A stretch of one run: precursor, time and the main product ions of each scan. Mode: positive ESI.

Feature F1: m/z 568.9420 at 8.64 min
Mass: 115.1133 173.1525 174.1578 175.1347 214.1567 231.1936 233.1730 269.7162 270.2186 289.2401 298.7375 359.2593 480.3767 568.9343
Abundance: 115 327 161 100 106 170 167 230 221 191 136 118 103 1000

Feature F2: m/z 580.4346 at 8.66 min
Mass: 115.1123 173.1548 231.1976 298.7423 301.2149 568.9351 569.4338 569.9376 571.4135 571.9131 577.4485 577.9480 578.4527 580.4288
Abundance: 96 262 109 100 89 326 336 168 255 106 683 736 421 1000

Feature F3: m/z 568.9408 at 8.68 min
Mass: 115.1117 117.0913 173.1530 214.1550 233.1767 241.1991 243.1761 269.7191 289.2382 298.7421 299.2454 327.7598 347.2827 568.9375
Abundance: 1000 215 864 548 373 307 421 833 237 487 237 272 232 969

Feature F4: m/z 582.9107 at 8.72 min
Mass: 115.1116 117.0926 173.1554 243.1720 244.1710 272.1990 571.4130 571.9100 572.4077 579.9255 580.4273 580.8738 580.9290 582.9058
Abundance: 75 91 132 116 90 114 243 140 164 565 1000 60 470 812

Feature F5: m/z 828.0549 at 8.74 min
Mass: 309.0991 661.5490 772.0886 785.5471 786.0519 786.5539 787.0516 787.5657 794.0447 794.5380 802.0407 802.5212 803.0217 804.9996
Abundance: 85 77 80 1000 672 325 243 165 83 96 96 141 99 101

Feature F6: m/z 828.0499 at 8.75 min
Mass: 116.0825 785.5481 786.0482 786.5516 787.0477 794.0452 794.5343 801.0500 802.5161 803.0258 804.0101 805.0320 826.0330 828.0410
Abundance: 159 1000 654 278 141 103 92 86 200 192 154 100 100 646

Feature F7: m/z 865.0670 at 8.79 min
Mass: 115.1115 173.1522 780.5923 781.0988 783.0759 783.5749 784.0740 785.5533 786.0539 786.5515 787.0543 862.5574 862.6244 863.5141
Abundance: 110 216 181 186 395 411 200 1000 957 303 161 115 149 115

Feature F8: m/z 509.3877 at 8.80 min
Mass: 117.0908 173.1532 174.1423 175.1311 176.1344 203.1648 204.1513 232.1823 233.1744 234.1728 251.1887 291.2135 292.2165 349.2549
Abundance: 600 396 302 487 196 182 247 182 1000 196 160 455 178 273

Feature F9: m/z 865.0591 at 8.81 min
Mass: 115.1100 173.1541 780.5994 781.0950 781.6035 783.0720 783.5737 784.0773 785.5504 786.0526 786.5543 787.0527 862.1196 862.6302
Abundance: 110 113 133 145 168 449 316 251 1000 682 434 211 140 248

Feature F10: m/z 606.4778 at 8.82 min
Mass: 115.1142 173.1533 231.2005 272.1926 298.7497 384.2956 445.3334 597.9556 598.4546 598.9620 599.4501 600.4326 600.9305 606.4692
Abundance: 88 112 59 62 108 53 70 198 189 167 57 125 94 1000

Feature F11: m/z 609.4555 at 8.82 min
Mass: 115.1116 173.1523 289.2359 299.2379 301.2221 347.2773 597.9588 598.4590 598.9609 600.4386 600.9351 606.4705 606.9691 607.4721
Abundance: 179 330 274 240 193 179 528 401 174 259 250 575 1000 962

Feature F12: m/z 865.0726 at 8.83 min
Mass: 173.1520 233.1798 780.5939 781.0927 781.5936 783.0686 783.5704 784.0739 784.5615 785.5494 786.0532 786.5552 787.0552 863.1125
Abundance: 169 136 188 324 276 505 462 286 169 1000 762 412 162 226

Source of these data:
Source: Homo sapiens
Acquired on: maXis
Preparation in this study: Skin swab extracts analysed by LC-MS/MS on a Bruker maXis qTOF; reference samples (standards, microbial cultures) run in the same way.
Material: skin swab
Data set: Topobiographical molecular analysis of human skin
